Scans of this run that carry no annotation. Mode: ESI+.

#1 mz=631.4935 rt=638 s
strong (>30%): 418.250 474.312 530.375 586.437
medium (5-30%): 362.187 419.253 475.315 531.378 587.441 631.489

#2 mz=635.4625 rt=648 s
strong (>30%): 495.416 635.463
medium (5-30%): 163.036 496.420

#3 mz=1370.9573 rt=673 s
strong (>30%): 439.202 495.265 551.328 607.390 663.452
medium (5-30%): 383.140 496.268 552.331 608.393 664.455

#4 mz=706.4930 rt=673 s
strong (>30%): 439.202 495.265 551.328 607.390 663.452
medium (5-30%): 57.070 383.140 440.205 496.268 608.393

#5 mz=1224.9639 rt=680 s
strong (>30%): 306.278 324.289 495.265
medium (5-30%): 307.283 383.140 439.202 496.268 551.328 607.390 663.451

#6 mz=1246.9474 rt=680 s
strong (>30%): 584.500
medium (5-30%): 585.503 685.433
weak (<5%): 686.437

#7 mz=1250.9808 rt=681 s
strong (>30%): 306.278 324.289 439.202 495.265
medium (5-30%): 308.294 383.140 496.268 551.328 607.390 663.451

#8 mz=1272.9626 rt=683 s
strong (>30%): 610.515
medium (5-30%): 611.518 685.433
weak (<5%): 686.436

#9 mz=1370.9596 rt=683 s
strong (>30%): 439.202 495.265 551.328 607.390 663.452
medium (5-30%): 383.140 496.268 608.393 664.455 708.509

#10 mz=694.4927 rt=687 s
strong (>30%): 439.202 495.265 551.328 607.389 663.453
medium (5-30%): 383.140 496.269 552.332 608.397 664.456

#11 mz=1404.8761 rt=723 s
strong (>30%): 1404.875
medium (5-30%): 347.094 509.146 567.188 843.394 844.398 845.409 846.413 1123.635 1124.637

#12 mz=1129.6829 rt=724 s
strong (>30%): 1129.683
medium (5-30%): 347.094 509.147 847.426 848.429
weak (<5%): 523.323 567.188 685.374 845.409 846.415

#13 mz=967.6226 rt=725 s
strong (>30%): 967.623
medium (5-30%): 405.136 523.323 683.357 685.373 686.376
weak (<5%): 347.094 684.359 687.379 805.578

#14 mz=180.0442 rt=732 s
strong (>30%): 56.965 97.991 116.972 139.988
medium (5-30%): 111.968 113.964 116.002 120.044 131.974 139.018

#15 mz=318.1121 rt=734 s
strong (>30%): 244.859 254.844 272.080 272.854 295.870
medium (5-30%): 271.857 277.067 277.859 290.091 295.096

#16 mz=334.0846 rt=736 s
strong (>30%): 270.042 288.052 293.058 334.084
medium (5-30%): 158.974 252.030 257.081 294.063 311.068
weak (<5%): 176.984

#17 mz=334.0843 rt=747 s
strong (>30%): 270.042 288.052 293.058
medium (5-30%): 158.974 252.031 294.065 311.068 334.084
weak (<5%): 271.045 289.057

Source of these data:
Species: Alternaria
Mass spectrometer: Q Exactive
Preparation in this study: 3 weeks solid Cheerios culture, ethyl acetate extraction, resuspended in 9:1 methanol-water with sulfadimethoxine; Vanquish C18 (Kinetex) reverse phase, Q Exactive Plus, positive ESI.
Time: 3 weeks
Method: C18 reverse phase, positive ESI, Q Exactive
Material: fungal culture extract
Extract: ethyl acetate
Dataset: Chemical and Genetic Fungal Diversity
Tags: LCMS, ALTERNARIA
